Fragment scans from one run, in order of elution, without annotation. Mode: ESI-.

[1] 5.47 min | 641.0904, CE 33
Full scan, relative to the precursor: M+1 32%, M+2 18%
61.9884 [5]
85.0487 [2]
93.0016 [4]
94.9973 [12]
141.0177 [4]
173.0258 [5]
201.0697 [7]
201.8890 [3]
202.0788 [100]
203.0866 [54]
323.9217 [2]
367.0315 [3]
399.9199 [2]
543.0569 [19]
606.0913 [2]
641.0886 [5]

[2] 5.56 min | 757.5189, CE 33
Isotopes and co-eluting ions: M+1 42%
61.9884 [100]
201.0708 [7]
202.0788 [78]
203.0866 [39]
607.5840 [2]
757.5179 [45]

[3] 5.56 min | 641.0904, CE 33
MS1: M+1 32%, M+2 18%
71.9199 [3]
94.9972 [17]
103.8846 [3]
181.8019 [3]
201.0713 [9]
202.0788 [100]
203.0866 [60]
276.8604 [3]
543.0560 [28]
607.4994 [4]
619.1425 [3]
641.0874 [5]

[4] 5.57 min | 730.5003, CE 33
59.0139 [72]
73.0253 [3]
116.8620 [3]
141.0169 [51]
156.9907 [30]
201.0715 [5]
202.0788 [100]
203.0868 [57]
221.2120 [3]
238.9939 [6]
336.9724 [13]
338.9737 [4]
352.9462 [4]
434.9486 [13]
436.9463 [11]
452.9166 [4]
532.9291 [5]
534.9199 [9]

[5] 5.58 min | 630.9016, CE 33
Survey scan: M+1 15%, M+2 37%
59.0138 [100]
141.0170 [89]
156.9908 [31]
202.0788 [36]
203.0867 [19]
238.9940 [14]
254.9669 [3]
336.9713 [45]
352.9443 [7]
434.9475 [34]
532.9226 [4]

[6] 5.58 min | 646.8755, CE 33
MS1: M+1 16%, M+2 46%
59.0138 [100]
156.9908 [98]
202.0788 [10]
203.0865 [6]
254.9679 [10]
352.9442 [53]
450.9213 [36]
548.8990 [4]

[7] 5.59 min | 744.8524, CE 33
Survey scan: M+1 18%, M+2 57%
59.0139 [93]
156.9909 [100]
202.0788 [14]
203.0864 [7]
254.9683 [8]
352.9445 [35]
450.9217 [52]
548.8988 [21]
646.8748 [3]

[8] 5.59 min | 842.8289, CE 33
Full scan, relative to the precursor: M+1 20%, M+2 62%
59.0138 [95]
156.9907 [100]
202.0788 [15]
203.0861 [8]
254.9675 [8]
352.9441 [20]
450.9211 [40]
548.8986 [33]
646.8759 [13]

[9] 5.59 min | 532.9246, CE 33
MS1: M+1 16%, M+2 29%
59.0138 [100]
141.0170 [93]
156.9909 [25]
201.0714 [3]
202.0788 [39]
203.0864 [21]
238.9938 [21]
254.9683 [3]
336.9713 [43]
434.9466 [7]

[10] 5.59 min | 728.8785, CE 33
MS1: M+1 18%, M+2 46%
59.0139 [100]
141.0171 [89]
156.9909 [37]
201.0708 [3]
202.0542 [2]
202.0788 [51]
203.0870 [25]
238.9943 [10]
336.9714 [27]
352.9447 [8]
434.9478 [52]
450.9231 [9]
532.9246 [25]
630.9000 [3]

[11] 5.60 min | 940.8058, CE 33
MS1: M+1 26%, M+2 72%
59.0138 [85]
156.9908 [100]
202.0788 [19]
203.0867 [10]
254.9676 [10]
352.9438 [13]
450.9213 [25]
548.8984 [30]
646.8766 [26]
744.8509 [5]

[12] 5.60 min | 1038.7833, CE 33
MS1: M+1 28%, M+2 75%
59.0138 [84]
156.9908 [100]
201.0714 [2]
202.0788 [31]
203.0864 [17]
254.9673 [11]
352.9437 [13]
450.9209 [15]
548.8992 [20]
646.8748 [30]
744.8522 [12]

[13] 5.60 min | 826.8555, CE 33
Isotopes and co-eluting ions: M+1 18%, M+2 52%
59.0138 [100]
108.0845 [2]
141.0170 [85]
156.9909 [40]
201.0713 [8]
202.0788 [75]
203.0868 [39]
238.9946 [12]
336.9707 [16]
352.9448 [7]
434.9487 [35]
450.9205 [7]
532.9243 [34]
548.8970 [3]
630.9053 [12]

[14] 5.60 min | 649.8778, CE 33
59.0138 [100]
61.0182 [3]
61.9885 [3]
156.9908 [68]
157.9950 [3]
158.9888 [29]
201.0709 [3]
202.0788 [46]
203.0865 [25]
254.9686 [4]
256.9672 [4]
352.9445 [11]
354.9428 [32]
356.9422 [8]
450.9209 [3]
452.9192 [17]
454.9189 [12]

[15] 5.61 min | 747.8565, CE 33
59.0139 [100]
61.9885 [3]
156.9909 [79]
158.9887 [25]
201.0700 [3]
202.0788 [62]
203.0865 [36]
254.9691 [3]
256.9682 [4]
352.9449 [10]
354.9432 [21]
356.9431 [6]
450.9235 [8]
452.9197 [30]
454.9189 [17]
548.8998 [3]
550.8978 [12]
552.8945 [13]

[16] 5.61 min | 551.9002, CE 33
59.0139 [100]
61.9886 [5]
112.0113 [2]
119.1567 [2]
156.9908 [51]
158.9892 [32]
201.0723 [5]
202.0788 [76]
203.0867 [37]
254.9673 [4]
256.9666 [8]
354.9427 [27]
356.9434 [11]

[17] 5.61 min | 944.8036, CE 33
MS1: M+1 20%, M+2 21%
59.0139 [63]
61.9884 [5]
156.9909 [56]
158.9891 [17]
201.0714 [6]
202.0788 [100]
203.0868 [48]
256.9682 [5]
354.9459 [4]
450.9204 [5]
452.9198 [13]
454.9176 [5]
548.9038 [4]
550.8986 [16]
552.8970 [8]
648.8713 [9]
650.8734 [13]
748.8374 [4]

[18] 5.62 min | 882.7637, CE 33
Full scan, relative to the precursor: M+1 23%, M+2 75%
59.0139 [66]
156.9907 [38]
201.0713 [5]
202.0788 [100]
203.0868 [47]
294.9028 [38]
392.8793 [42]
490.8598 [6]
588.8364 [31]
607.5050 [3]
666.1571 [3]
686.8099 [43]
784.7928 [7]

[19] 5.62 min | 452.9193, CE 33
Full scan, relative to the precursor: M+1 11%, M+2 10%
59.0138 [72]
60.0172 [15]
61.9883 [49]
90.9379 [3]
156.9905 [36]
157.9938 [19]
158.9896 [11]
159.9659 [29]
159.9921 [7]
201.0707 [7]
202.0788 [100]
203.0863 [59]
220.1521 [3]
255.9694 [4]
256.9630 [4]
355.9457 [3]

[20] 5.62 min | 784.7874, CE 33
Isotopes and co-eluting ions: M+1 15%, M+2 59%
59.0139 [74]
133.9223 [3]
147.8474 [3]
156.9910 [46]
201.0710 [8]
202.0788 [100]
203.0868 [45]
250.1023 [3]
294.9029 [35]
392.8809 [11]
459.4308 [4]
490.8586 [13]
588.8338 [61]
686.8126 [15]
781.8678 [3]

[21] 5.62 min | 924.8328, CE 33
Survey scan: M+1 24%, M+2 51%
59.0139 [58]
141.0170 [49]
156.9910 [31]
201.0708 [5]
202.0788 [100]
203.0862 [49]
207.8121 [3]
238.9945 [11]
254.0177 [3]
336.9721 [6]
434.9483 [12]
450.9205 [6]
532.9210 [17]
548.8962 [4]
593.3443 [3]
630.9015 [17]
646.8725 [3]
728.8770 [6]

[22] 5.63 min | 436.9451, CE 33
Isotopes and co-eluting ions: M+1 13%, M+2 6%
59.0139 [100]
61.0184 [3]
67.0684 [2]
141.0170 [83]
142.9756 [10]
156.9910 [22]
158.9901 [5]
201.0708 [3]
202.0788 [77]
203.0868 [36]
238.9940 [14]
240.9943 [7]
336.9717 [3]
337.1312 [2]
338.9687 [6]
393.7874 [2]

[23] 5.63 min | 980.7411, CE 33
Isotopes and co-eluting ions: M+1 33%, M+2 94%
59.0138 [28]
128.0821 [3]
156.9909 [15]
201.0708 [5]
202.0788 [100]
203.0867 [42]
294.9043 [9]
392.8795 [24]
598.4760 [3]
686.8085 [9]
784.7849 [7]

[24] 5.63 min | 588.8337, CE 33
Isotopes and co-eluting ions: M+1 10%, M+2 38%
59.0138 [51]
74.9409 [3]
141.0167 [5]
156.9908 [22]
201.0711 [4]
202.0788 [100]
203.0863 [43]
213.2077 [3]
294.9051 [7]
392.8794 [26]
469.9211 [3]
490.8554 [16]
513.0190 [3]

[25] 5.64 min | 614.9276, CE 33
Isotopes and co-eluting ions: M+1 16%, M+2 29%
59.0139 [69]
66.0413 [4]
78.9494 [3]
124.1203 [3]
141.0171 [77]
156.9916 [7]
201.0705 [6]
202.0542 [4]
202.0788 [100]
203.0863 [55]
223.0207 [8]
272.8426 [3]
320.9969 [23]
336.9712 [14]
368.6804 [3]
418.9753 [28]
434.9476 [4]
516.9504 [3]

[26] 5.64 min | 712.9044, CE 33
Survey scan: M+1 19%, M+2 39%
59.0138 [45]
141.0171 [54]
156.9915 [6]
201.0716 [5]
202.0788 [100]
202.1031 [3]
203.0864 [49]
223.0194 [4]
238.9938 [5]
274.0568 [3]
320.9982 [10]
336.9705 [7]
418.9726 [16]
434.9470 [7]
516.9518 [12]
607.5497 [4]

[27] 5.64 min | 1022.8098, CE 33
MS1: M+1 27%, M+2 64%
59.0140 [17]
141.0175 [9]
156.9911 [7]
202.0788 [100]
203.0865 [43]
359.9413 [4]
511.6772 [4]
654.0248 [3]

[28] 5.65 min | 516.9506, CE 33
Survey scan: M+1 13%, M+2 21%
59.0138 [54]
61.9884 [3]
141.0168 [61]
156.9920 [3]
189.9312 [3]
201.0712 [7]
202.0788 [100]
202.1030 [3]
203.0864 [52]
223.0208 [9]
238.9943 [4]
300.3357 [3]
320.9974 [19]
333.7933 [3]
336.9653 [3]
355.3178 [3]
418.9735 [5]
509.3594 [3]

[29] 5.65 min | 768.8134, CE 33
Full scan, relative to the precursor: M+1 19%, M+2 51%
59.0140 [19]
141.0176 [7]
156.9911 [4]
201.0710 [8]
202.0557 [3]
202.0788 [100]
203.0867 [55]
210.0598 [3]
278.9304 [24]
376.9039 [5]
474.8834 [5]
492.3264 [3]
572.8632 [22]
633.5117 [3]
670.8380 [6]

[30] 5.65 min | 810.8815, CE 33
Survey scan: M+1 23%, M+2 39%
59.0138 [17]
141.0174 [19]
201.0711 [6]
202.0788 [100]
203.0865 [46]
418.9686 [4]

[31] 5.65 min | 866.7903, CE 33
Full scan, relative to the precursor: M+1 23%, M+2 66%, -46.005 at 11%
59.0140 [12]
141.0173 [7]
201.0711 [8]
202.0788 [100]
203.0863 [53]
278.9292 [12]
376.9062 [8]
520.1337 [4]
572.8555 [8]
607.5819 [4]
670.8331 [7]

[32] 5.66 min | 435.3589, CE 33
59.0139 [60]
63.9633 [3]
83.9089 [3]
141.0171 [67]
156.9915 [12]
201.0703 [9]
202.0788 [100]
203.0866 [50]
205.7851 [4]
238.9950 [17]
336.9738 [4]
371.2140 [4]
389.3563 [7]
417.3467 [5]
418.3354 [4]
435.3599 [40]

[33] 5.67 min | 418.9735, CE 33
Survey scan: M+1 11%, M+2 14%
59.0139 [52]
59.9597 [3]
141.0172 [69]
158.8434 [3]
202.0788 [100]
203.0865 [44]
223.0204 [14]
266.2591 [3]
320.9982 [8]

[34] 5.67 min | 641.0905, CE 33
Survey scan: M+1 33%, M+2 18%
59.0139 [7]
61.9885 [6]
74.9907 [3]
94.9969 [20]
133.0127 [4]
151.1854 [3]
173.0254 [5]
201.0719 [5]
202.0568 [7]
202.0788 [100]
203.0868 [55]
226.2159 [4]
331.9369 [4]
543.0557 [38]
641.0913 [5]

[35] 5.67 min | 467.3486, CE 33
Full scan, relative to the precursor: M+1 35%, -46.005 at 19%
55.9655 [3]
59.0138 [32]
104.9890 [3]
201.0713 [7]
202.0573 [3]
202.0788 [100]
203.0861 [56]
407.3306 [16]

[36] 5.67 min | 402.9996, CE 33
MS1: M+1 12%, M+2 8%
59.0139 [33]
119.9998 [4]
141.0170 [52]
201.0713 [6]
202.0788 [100]
203.0862 [47]
223.0208 [9]
289.1286 [3]
305.0251 [8]

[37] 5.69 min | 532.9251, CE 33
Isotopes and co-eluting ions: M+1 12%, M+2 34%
59.0140 [12]
137.9203 [3]
141.0168 [18]
159.8668 [3]
201.0697 [7]
202.0788 [100]
203.0865 [51]
336.9715 [5]
416.8564 [3]
451.6848 [4]

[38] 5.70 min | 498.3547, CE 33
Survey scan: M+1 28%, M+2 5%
59.0138 [4]
61.9884 [70]
169.8135 [3]
201.0700 [7]
202.0545 [3]
202.0788 [100]
202.1033 [4]
203.0859 [52]
241.2863 [3]
361.9939 [3]

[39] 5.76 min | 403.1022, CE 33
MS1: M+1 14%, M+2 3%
79.9575 [8]
124.0074 [100]
201.0704 [3]
202.0788 [37]
203.0867 [19]
403.1028 [9]

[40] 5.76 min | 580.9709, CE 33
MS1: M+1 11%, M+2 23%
79.9576 [4]
124.0074 [33]
201.0713 [8]
202.0570 [2]
202.0788 [100]
202.1033 [3]
203.0864 [51]
271.0049 [16]
275.8127 [3]
290.1062 [2]
309.3041 [3]
446.4671 [3]

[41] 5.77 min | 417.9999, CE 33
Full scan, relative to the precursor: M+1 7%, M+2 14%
50.0700 [3]
76.0150 [3]
79.9576 [7]
124.0074 [100]
201.0708 [6]
202.0788 [95]
203.0864 [53]
271.0040 [53]
351.8315 [2]
357.9624 [3]

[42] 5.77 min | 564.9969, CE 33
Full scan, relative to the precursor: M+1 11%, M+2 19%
106.8856 [3]
124.0075 [19]
201.0715 [4]
202.0545 [3]
202.0788 [100]
203.0864 [48]
271.0041 [9]
321.0732 [3]
510.1300 [3]
536.6377 [3]

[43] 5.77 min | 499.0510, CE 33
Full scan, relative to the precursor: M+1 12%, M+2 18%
79.9574 [3]
124.0074 [100]
202.0788 [14]
203.0864 [7]
249.0220 [48]
374.0359 [3]

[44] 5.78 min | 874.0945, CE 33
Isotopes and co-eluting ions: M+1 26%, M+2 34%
124.0075 [100]
201.0704 [2]
202.0788 [26]
203.0867 [14]
249.0221 [69]
374.0368 [3]
499.0514 [19]
624.0656 [38]
749.0814 [7]

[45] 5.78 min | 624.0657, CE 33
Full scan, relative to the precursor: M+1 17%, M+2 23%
124.0073 [100]
201.0707 [4]
202.0788 [53]
203.0863 [26]
249.0220 [50]
374.0355 [18]
499.0521 [18]

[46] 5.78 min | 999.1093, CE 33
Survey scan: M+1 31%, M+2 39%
124.0075 [73]
201.0714 [6]
202.0535 [4]
202.0788 [100]
203.0865 [52]
249.0219 [54]
374.0387 [7]
624.0654 [14]
749.0833 [19]

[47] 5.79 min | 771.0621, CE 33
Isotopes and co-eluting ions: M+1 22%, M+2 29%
57.8934 [3]
82.0371 [2]
113.8665 [2]
124.0074 [100]
201.0704 [5]
202.0788 [83]
202.1031 [3]
203.0860 [48]
203.8468 [2]
271.0040 [98]
271.0418 [3]
272.1471 [2]
396.0164 [12]
520.9346 [2]
521.0330 [72]
644.5341 [2]
646.0483 [10]
702.1630 [3]

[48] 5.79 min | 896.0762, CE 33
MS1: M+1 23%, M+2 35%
76.9445 [3]
81.0478 [3]
124.0074 [75]
201.0705 [7]
202.0788 [100]
203.0869 [54]
271.0039 [82]
521.0347 [23]
543.0613 [2]
603.0396 [3]
646.0472 [31]
771.0648 [8]

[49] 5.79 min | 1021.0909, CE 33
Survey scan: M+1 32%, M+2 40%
124.0075 [22]
171.8775 [3]
200.9911 [3]
201.0705 [6]
202.0588 [3]
202.0788 [100]
203.0862 [56]
271.0043 [17]
771.0600 [6]

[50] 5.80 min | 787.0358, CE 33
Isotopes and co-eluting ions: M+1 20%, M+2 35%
124.0075 [17]
137.1558 [3]
142.0755 [3]
201.0699 [5]
202.0546 [3]
202.0788 [100]
203.0868 [49]
283.0578 [3]
286.9795 [6]
537.0095 [3]

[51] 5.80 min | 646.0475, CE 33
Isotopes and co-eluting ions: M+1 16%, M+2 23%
88.9210 [3]
124.0077 [12]
201.0710 [6]
202.0788 [100]
203.0864 [48]
271.0051 [10]
369.7013 [3]
396.0223 [4]
507.1713 [4]

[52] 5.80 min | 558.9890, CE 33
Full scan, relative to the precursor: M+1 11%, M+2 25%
51.0560 [3]
112.9380 [3]
124.0075 [19]
132.0885 [3]
201.0702 [9]
202.0788 [100]
203.0863 [62]
271.0036 [4]
433.9785 [3]
489.9632 [3]

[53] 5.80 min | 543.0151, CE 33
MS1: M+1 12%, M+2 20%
121.0988 [3]
124.0076 [7]
201.0720 [5]
202.0788 [100]
203.0866 [46]

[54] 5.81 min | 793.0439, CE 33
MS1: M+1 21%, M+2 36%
79.9949 [3]
104.8536 [3]
124.0072 [7]
195.1227 [2]
201.0701 [7]
202.0788 [100]
203.0862 [53]
736.9204 [3]

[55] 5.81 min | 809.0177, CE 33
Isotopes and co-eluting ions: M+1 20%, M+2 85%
67.9414 [3]
124.0071 [7]
201.0705 [8]
202.0544 [3]
202.0788 [100]
203.0863 [58]
347.1859 [3]
607.5517 [4]

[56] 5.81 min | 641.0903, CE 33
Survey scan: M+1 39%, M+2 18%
93.0011 [3]
94.9972 [15]
105.0178 [5]
173.0251 [4]
201.0709 [4]
202.0788 [100]
202.1031 [4]
203.0865 [48]
437.8698 [3]
543.0558 [28]
625.0593 [3]
641.0886 [6]

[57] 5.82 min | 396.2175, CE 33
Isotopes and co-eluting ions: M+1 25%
124.0767 [30]
201.0721 [6]
202.0788 [100]
202.1032 [4]
203.0867 [51]
245.1540 [20]
343.7163 [3]
383.9763 [3]
396.2168 [50]

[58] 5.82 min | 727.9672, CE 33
61.9886 [3]
201.0710 [5]
202.0539 [4]
202.0788 [100]
203.0865 [46]

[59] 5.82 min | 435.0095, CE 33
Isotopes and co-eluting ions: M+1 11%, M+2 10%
59.0141 [4]
124.0072 [6]
201.0718 [9]
202.0788 [100]
203.0865 [57]
291.0139 [3]

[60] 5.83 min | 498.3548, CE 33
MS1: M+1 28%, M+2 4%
61.9883 [70]
201.0694 [4]
202.0788 [100]
203.0865 [49]
294.0229 [3]

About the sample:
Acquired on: Thermo Orbitrap Exploris 120
Run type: pooled QC
Sample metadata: chromatography: HILIC; ACQUITY UPLC BEH Amide (150 x 2.1 mm, 1.7 μm); material: Colon
Data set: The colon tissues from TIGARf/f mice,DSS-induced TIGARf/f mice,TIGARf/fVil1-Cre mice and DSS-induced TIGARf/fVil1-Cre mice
